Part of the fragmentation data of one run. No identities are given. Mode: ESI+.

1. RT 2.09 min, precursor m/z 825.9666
337.9029:0.078, 360.9747:0.055, 448.7209:0.067, 572.8366:0.066, 583.0358:0.053, 622.7437:0.062, 637.0927:0.052, 692.8862:0.065, 699.7670:0.051, 825.9657:1.000

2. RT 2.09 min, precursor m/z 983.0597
398.9100:0.100, 405.1883:0.066, 434.3884:0.058, 444.8690:0.076, 604.8673:0.097, 776.3544:0.059, 922.0077:1.000, 922.9722:0.065, 923.0284:0.156, 944.0001:0.107

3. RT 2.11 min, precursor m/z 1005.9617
274.9464:0.110, 547.5046:0.103, 618.6635:0.114, 641.2330:0.102, 676.7327:0.093, 809.7559:0.092, 923.0482:0.105, 944.0026:1.000, 944.9891:0.260, 1005.9745:0.652

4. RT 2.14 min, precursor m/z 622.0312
262.9004:0.115, 356.8214:0.096, 369.9391:0.108, 373.0786:0.091, 468.7515:0.075, 477.9055:0.118, 477.9776:0.099, 535.3378:0.078, 540.0203:0.154, 622.0239:1.000

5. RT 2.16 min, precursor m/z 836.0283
201.0440:0.090, 380.0805:0.094, 552.7787:0.073, 563.9553:0.080, 609.1484:0.092, 807.9154:0.080, 808.0022:1.000, 808.9962:0.164, 819.7446:0.074, 836.0322:0.406

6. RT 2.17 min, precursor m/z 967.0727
269.0927:0.081, 295.9272:0.134, 494.7305:0.094, 510.4930:0.103, 728.8713:0.093, 762.8398:0.102, 922.0138:1.000, 923.0224:0.100, 923.0839:0.095, 950.9709:0.093

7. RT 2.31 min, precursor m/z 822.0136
450.9279:0.127, 516.9156:0.120, 531.0668:0.117, 536.6489:0.135, 628.9291:0.127, 656.0142:0.129, 688.3616:0.114, 689.9970:0.117, 738.8879:0.135, 822.0089:1.000

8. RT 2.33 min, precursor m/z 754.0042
371.9089:0.130, 411.0043:0.114, 428.2177:0.157, 459.0275:0.132, 515.0161:0.205, 526.9106:0.133, 636.9851:0.219, 711.9551:1.000, 712.9610:0.213, 713.9665:0.340

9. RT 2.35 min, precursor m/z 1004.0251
227.1232:0.148, 547.5055:0.170, 551.6879:0.123, 763.1536:0.125, 810.9893:0.174, 881.9902:0.118, 922.0040:0.168, 922.0709:0.120, 943.9949:1.000, 944.9933:0.220

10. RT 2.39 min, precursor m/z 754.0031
183.0183:0.076, 278.9434:0.095, 364.0051:0.089, 475.8366:0.144, 515.0258:0.119, 594.0623:0.112, 711.9578:1.000, 712.9651:0.132, 713.9632:0.252, 737.4077:0.078

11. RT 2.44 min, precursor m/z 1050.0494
197.1187:0.245, 450.9306:0.173, 498.2037:0.195, 698.4388:0.171, 720.9687:0.183, 912.1731:0.193, 921.9223:0.175, 922.0201:1.000, 1005.9570:0.385, 1029.8929:0.165

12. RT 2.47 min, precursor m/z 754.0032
332.1601:0.187, 432.9179:0.215, 457.0452:0.187, 458.9478:0.180, 564.4709:0.202, 669.4819:0.215, 711.9532:1.000, 712.0443:0.329, 712.9521:0.214, 713.9442:0.267

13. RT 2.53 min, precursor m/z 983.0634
299.0719:0.173, 308.9022:0.145, 366.9980:0.136, 486.9413:0.173, 509.4306:0.136, 659.4005:0.141, 922.0004:1.000, 923.0048:0.324, 943.9816:0.164, 945.0048:0.153

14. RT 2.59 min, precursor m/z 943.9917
389.9955:0.081, 480.4814:0.111, 489.4766:0.086, 498.5016:0.115, 656.5689:0.079, 713.5349:0.071, 725.8979:0.074, 790.0188:0.169, 902.0354:0.105, 943.9944:1.000

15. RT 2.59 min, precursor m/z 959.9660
301.0728:0.206, 302.0743:0.186, 346.1242:0.155, 614.0256:0.151, 638.9966:0.211, 649.3326:0.164, 683.9496:0.171, 736.0377:0.178, 815.0079:0.150, 957.9876:1.000

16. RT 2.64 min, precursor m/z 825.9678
395.0380:0.082, 471.1179:0.087, 497.0246:0.101, 517.0151:0.082, 618.7963:0.078, 666.5061:0.094, 668.8499:0.104, 693.9559:0.124, 822.0054:0.166, 825.9656:1.000

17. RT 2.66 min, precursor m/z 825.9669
307.9889:0.055, 457.5352:0.053, 475.1795:0.072, 487.0654:0.065, 577.9703:0.064, 594.4078:0.072, 612.9108:0.055, 694.9423:0.062, 822.0159:0.199, 825.9648:1.000

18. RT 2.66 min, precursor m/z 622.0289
298.1340:0.109, 325.0175:0.107, 350.9920:0.122, 356.6646:0.139, 394.9198:0.128, 454.5509:0.148, 475.9890:0.240, 478.0213:0.145, 478.0792:0.128, 622.0270:1.000

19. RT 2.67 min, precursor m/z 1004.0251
347.4251:0.226, 494.1105:0.208, 528.4974:0.239, 546.5114:0.210, 657.8499:0.214, 721.3037:0.188, 767.9399:0.202, 922.0069:0.311, 943.9868:1.000, 944.9896:0.259

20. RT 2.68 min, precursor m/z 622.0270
244.9223:0.108, 298.1086:0.100, 328.0782:0.102, 375.1359:0.091, 409.0185:0.121, 435.0560:0.093, 464.9330:0.106, 493.1140:0.093, 540.0062:0.281, 622.0312:1.000

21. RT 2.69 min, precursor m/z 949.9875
434.9770:0.195, 678.9392:0.195, 735.7349:0.180, 738.3648:0.188, 754.4398:0.219, 922.0084:1.000, 940.9683:0.207, 941.4800:0.352, 941.9766:0.221, 946.0033:0.389

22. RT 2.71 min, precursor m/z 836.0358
321.1624:0.213, 369.0253:0.154, 460.7335:0.159, 560.3755:0.183, 617.0504:0.199, 627.8621:0.173, 636.1848:0.181, 667.0912:0.193, 808.0072:1.000, 808.9914:0.169

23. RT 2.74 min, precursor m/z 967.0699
359.9622:0.147, 401.2202:0.118, 480.4926:0.183, 527.2032:0.131, 582.8000:0.122, 648.3033:0.138, 772.2560:0.137, 791.4058:0.119, 922.0021:1.000, 923.0138:0.225

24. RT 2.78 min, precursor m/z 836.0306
358.0753:0.119, 374.1172:0.136, 541.0230:0.111, 555.0427:0.111, 655.9130:0.131, 668.9272:0.148, 787.2223:0.109, 808.0005:0.853, 809.0569:0.128, 836.0411:1.000

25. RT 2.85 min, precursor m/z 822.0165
324.9580:0.174, 376.4171:0.243, 520.7036:0.148, 541.1068:0.156, 544.3636:0.170, 597.0349:0.213, 637.0858:0.221, 653.6799:0.140, 661.8782:0.197, 822.0118:1.000

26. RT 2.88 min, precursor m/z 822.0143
423.0389:0.143, 493.2411:0.111, 574.3879:0.191, 586.1304:0.139, 602.9478:0.114, 625.6638:0.109, 637.5519:0.140, 682.9611:0.122, 804.0920:0.123, 822.0147:1.000

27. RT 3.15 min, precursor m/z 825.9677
212.1293:0.086, 346.0933:0.093, 353.1388:0.105, 386.7229:0.120, 460.9776:0.090, 471.9382:0.090, 500.1873:0.089, 608.5071:0.119, 823.0078:0.096, 825.9701:1.000

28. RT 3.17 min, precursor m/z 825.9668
472.8226:0.067, 525.9276:0.075, 533.0295:0.067, 620.1639:0.062, 626.0634:0.077, 661.0601:0.059, 822.0079:0.091, 823.0381:0.141, 823.0912:0.063, 825.9693:1.000

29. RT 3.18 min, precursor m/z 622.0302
201.0031:0.107, 358.1696:0.105, 395.1157:0.133, 407.8771:0.117, 409.9770:0.109, 460.8990:0.109, 540.0079:0.155, 541.0081:0.162, 558.0124:0.118, 622.0271:1.000

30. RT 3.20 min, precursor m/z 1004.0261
507.4993:0.102, 530.2602:0.109, 660.0065:0.162, 799.0980:0.186, 922.0344:0.154, 943.9885:1.000, 944.9897:0.209, 945.5890:0.107, 945.9783:0.112, 988.2972:0.119

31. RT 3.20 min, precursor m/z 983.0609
469.9366:0.074, 480.4775:0.078, 537.0754:0.077, 793.1533:0.075, 807.6298:0.080, 831.8759:0.109, 868.2688:0.078, 870.0776:0.080, 922.0046:1.000, 923.0173:0.207

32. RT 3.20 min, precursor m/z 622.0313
206.9112:0.270, 299.0656:0.088, 323.0754:0.091, 393.0251:0.084, 424.0824:0.083, 433.9514:0.105, 470.2748:0.084, 513.1802:0.091, 607.2008:0.085, 622.0304:1.000

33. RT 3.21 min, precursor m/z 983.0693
213.1141:0.196, 281.0347:0.184, 641.0703:0.164, 671.4384:0.171, 767.7101:0.164, 922.0090:1.000, 923.0008:0.435, 923.0540:0.161, 924.0121:0.162, 943.9728:0.305

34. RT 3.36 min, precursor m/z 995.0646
413.8654:0.185, 426.9602:0.158, 482.7098:0.126, 497.1072:0.141, 537.0213:0.143, 667.1335:0.150, 727.9960:0.136, 751.9476:0.120, 786.1117:0.129, 922.0009:1.000

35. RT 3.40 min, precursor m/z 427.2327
183.1156:0.143, 216.1231:1.000, 245.1088:0.186, 245.1841:0.140, 261.1158:0.150, 295.1038:0.135, 297.0906:0.138, 310.1791:0.138, 331.2078:0.234, 427.2277:0.725

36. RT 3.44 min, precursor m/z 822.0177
329.1263:0.223, 394.3124:0.163, 421.1338:0.159, 425.3192:0.212, 503.1823:0.201, 528.1840:0.170, 580.6230:0.188, 611.0450:0.168, 699.7761:0.167, 822.0219:1.000

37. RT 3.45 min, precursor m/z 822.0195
459.0750:0.190, 486.1410:0.181, 506.1549:0.205, 507.2571:0.186, 567.1951:0.225, 588.8405:0.173, 589.2065:0.214, 701.0254:0.168, 801.3027:0.171, 822.0209:1.000

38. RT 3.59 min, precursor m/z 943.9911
389.4802:0.102, 402.1883:0.098, 453.2322:0.091, 581.2571:0.096, 631.2058:0.096, 660.9543:0.120, 718.0073:0.086, 769.9677:0.131, 902.0051:0.104, 943.9975:1.000

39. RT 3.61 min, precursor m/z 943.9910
305.0390:0.094, 343.0030:0.102, 426.7672:0.110, 499.1237:0.093, 528.1595:0.098, 551.9573:0.104, 565.2437:0.099, 580.8979:0.101, 595.9903:0.094, 943.9896:1.000

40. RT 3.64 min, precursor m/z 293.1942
174.1005:0.262, 186.1322:0.300, 194.0855:0.374, 212.0937:1.000, 216.1199:0.372, 230.1026:0.415, 231.1079:0.334, 235.0483:0.243, 248.1181:0.711, 266.0903:0.243

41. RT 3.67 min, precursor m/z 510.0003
272.2422:0.474, 305.1031:0.521, 320.8954:0.543, 424.4793:1.000, 433.4794:0.863, 439.2751:0.521, 442.4832:0.944, 451.4874:0.628, 452.9830:0.556, 453.9571:0.479

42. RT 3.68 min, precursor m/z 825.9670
296.0016:0.119, 323.0750:0.129, 336.0487:0.194, 365.1284:0.122, 579.2020:0.107, 630.1391:0.122, 672.3075:0.107, 693.9906:0.157, 823.0513:0.140, 825.9678:1.000

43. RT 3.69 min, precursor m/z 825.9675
300.9367:0.090, 540.2661:0.063, 558.0204:0.080, 565.1947:0.063, 670.2267:0.079, 678.6282:0.084, 716.2168:0.073, 822.0153:0.109, 823.0175:0.063, 825.9691:1.000

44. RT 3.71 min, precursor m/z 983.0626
408.2224:0.150, 607.0258:0.156, 689.7360:0.156, 785.7643:0.159, 786.9871:0.191, 804.5899:0.214, 922.0124:1.000, 922.1138:0.191, 923.0181:0.242, 944.0046:0.150

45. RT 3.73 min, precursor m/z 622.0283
193.0282:0.124, 221.0796:0.102, 237.0427:0.144, 421.6592:0.107, 456.7233:0.122, 539.9962:0.154, 547.1997:0.128, 558.0245:0.132, 585.2547:0.107, 622.0316:1.000

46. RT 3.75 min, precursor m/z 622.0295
181.0566:0.143, 240.2014:0.134, 264.8799:0.138, 332.8482:0.127, 365.3736:0.117, 378.0610:0.140, 452.4528:0.118, 540.0054:0.309, 558.0063:0.121, 622.0274:1.000

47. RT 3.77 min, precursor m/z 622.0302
232.0957:0.134, 352.1079:0.136, 413.1476:0.153, 414.1330:0.143, 418.1052:0.137, 483.0457:0.104, 526.1954:0.113, 539.9962:0.146, 619.3394:0.123, 622.0255:1.000

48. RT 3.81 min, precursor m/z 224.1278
183.0961:0.151, 191.0006:0.055, 194.0792:0.282, 195.0843:0.272, 224.1261:1.000

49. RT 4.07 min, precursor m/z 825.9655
242.1359:0.079, 320.9729:0.079, 381.0121:0.079, 403.1580:0.091, 619.9793:0.107, 663.1306:0.074, 695.2714:0.076, 710.6104:0.078, 822.0052:0.103, 825.9721:1.000

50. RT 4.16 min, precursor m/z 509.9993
201.0620:0.393, 291.2055:0.556, 393.3125:0.334, 395.4863:1.000, 395.9893:0.545, 401.2754:0.404, 406.9572:0.429, 419.2976:0.353, 451.4872:0.462, 498.4996:0.440

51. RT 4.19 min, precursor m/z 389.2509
191.1096:0.177, 197.0468:0.141, 235.0906:0.154, 247.0871:0.126, 270.8884:0.168, 273.1604:0.117, 294.0696:0.145, 312.9220:0.207, 369.1710:0.124, 389.2505:1.000

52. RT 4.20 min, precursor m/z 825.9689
220.0541:0.061, 391.0970:0.064, 481.0854:0.076, 558.0390:0.063, 567.2875:0.066, 612.5538:0.065, 661.9990:0.056, 786.2959:0.065, 796.2625:0.060, 825.9660:1.000

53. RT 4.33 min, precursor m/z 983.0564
201.0770:0.113, 247.0907:0.105, 314.7768:0.132, 502.1257:0.130, 507.1322:0.107, 513.3047:0.109, 597.0206:0.120, 854.3881:0.103, 922.0123:1.000, 923.0154:0.211

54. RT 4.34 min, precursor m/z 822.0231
245.9875:0.766, 260.0134:0.633, 451.2475:0.656, 497.1819:0.617, 559.6466:1.000, 655.0027:0.836, 676.1105:0.789, 691.2916:0.734, 705.2417:0.672, 811.0222:0.625

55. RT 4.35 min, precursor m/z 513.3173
213.1350:0.094, 329.2482:0.089, 379.0875:0.121, 414.9637:0.094, 440.2418:0.111, 453.9624:0.122, 454.9448:0.101, 461.1027:0.094, 471.7621:0.096, 513.3176:1.000

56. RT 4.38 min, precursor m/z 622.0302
225.1147:0.168, 243.0796:0.123, 249.0468:0.131, 256.1381:0.158, 283.1930:0.179, 333.9414:0.127, 438.1612:0.158, 444.1588:0.138, 574.2546:0.127, 622.0302:1.000

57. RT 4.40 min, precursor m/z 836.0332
265.1597:0.157, 390.0155:0.215, 403.0977:0.169, 455.9360:0.144, 554.3033:0.151, 653.2752:0.213, 701.1408:0.154, 768.2990:0.166, 808.0026:0.531, 836.0215:1.000

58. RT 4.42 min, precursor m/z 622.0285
243.9910:0.135, 325.0416:0.129, 412.2202:0.138, 433.1199:0.139, 477.9897:0.143, 480.4645:0.159, 545.2322:0.148, 559.6896:0.156, 567.2706:0.148, 622.0300:1.000

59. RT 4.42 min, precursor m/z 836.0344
282.1628:0.195, 295.1029:0.189, 439.1874:0.197, 499.1671:0.199, 579.0033:0.195, 795.7530:0.199, 807.9918:1.000, 808.0606:0.237, 808.9943:0.197, 836.0349:0.691

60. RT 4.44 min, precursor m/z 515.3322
241.1262:0.130, 245.1523:0.146, 250.1572:0.138, 273.0993:0.132, 314.2239:0.132, 371.1790:0.148, 481.1755:0.135, 488.5595:0.140, 513.3184:0.325, 515.3315:1.000

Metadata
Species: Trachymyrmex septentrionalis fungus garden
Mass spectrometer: maXis
Study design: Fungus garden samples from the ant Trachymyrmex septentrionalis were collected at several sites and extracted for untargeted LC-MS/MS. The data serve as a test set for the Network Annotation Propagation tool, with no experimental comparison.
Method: C18 reversed phase, ESI, maXis Q-TOF
Extract: dichloromethane/methanol
Material: fungus garden
Dataset: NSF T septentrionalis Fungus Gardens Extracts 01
